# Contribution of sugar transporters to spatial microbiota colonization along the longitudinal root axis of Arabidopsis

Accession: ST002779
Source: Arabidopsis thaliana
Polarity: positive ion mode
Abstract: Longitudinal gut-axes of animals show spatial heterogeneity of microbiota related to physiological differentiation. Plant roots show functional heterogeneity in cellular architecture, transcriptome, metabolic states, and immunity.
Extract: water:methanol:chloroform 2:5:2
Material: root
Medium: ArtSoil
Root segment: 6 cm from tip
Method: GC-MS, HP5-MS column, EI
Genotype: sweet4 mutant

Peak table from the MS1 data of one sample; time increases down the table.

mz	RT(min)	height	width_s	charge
161.0	19.96	1.0e4	2	1
139.0	19.96	9.3e3	2	-
181.0	19.96	9.2e3	2	-
187.0	19.96	8.4e3	2	-
228.1	19.96	8.0e3	2	-
151.0	19.96	7.9e3	2	-
275.1	19.96	7.7e3	2	1
277.1	19.96	7.3e3	2	-
433.2	19.96	6.1e3	2	1
85.0	19.96	6.1e3	2	-
278.1	19.96	5.0e3	2	-
154.0	19.96	4.4e3	2	-
239.0	19.96	4.2e3	2	-
97.0	19.96	4.2e3	3	-
310.2	19.96	3.5e3	2	-
140.0	19.96	3.4e3	2	-
421.2	19.96	2.9e3	2	1
213.0	19.96	2.6e3	2	-
82.0	19.96	2.1e3	2	-
417.1	19.96	2.0e3	2	-
225.0	19.96	1.9e3	2	-
295.1	19.96	1.6e4	2	1
173.0	19.96	1.5e4	2	1
127.0	19.96	1.3e4	2	-
89.0	19.96	1.3e4	2	1
289.1	19.96	1.3e4	2	-
318.1	19.96	1.2e4	2	-
341.0	19.96	1.2e4	2	1
431.1	19.96	1.2e4	2	1
242.1	19.96	1.1e4	2	-
464.3	19.96	9.7e3	2	1
304.1	19.96	9.7e3	2	-
234.1	19.96	9.2e3	2	-
463.2	19.96	9.0e3	2	-
373.2	19.96	7.8e3	2	-
335.1	19.96	7.8e3	2	1
467.2	19.96	7.2e3	2	1
374.2	19.96	7.2e3	2	-
263.1	19.96	7.0e3	2	1
279.1	19.96	6.9e3	2	-
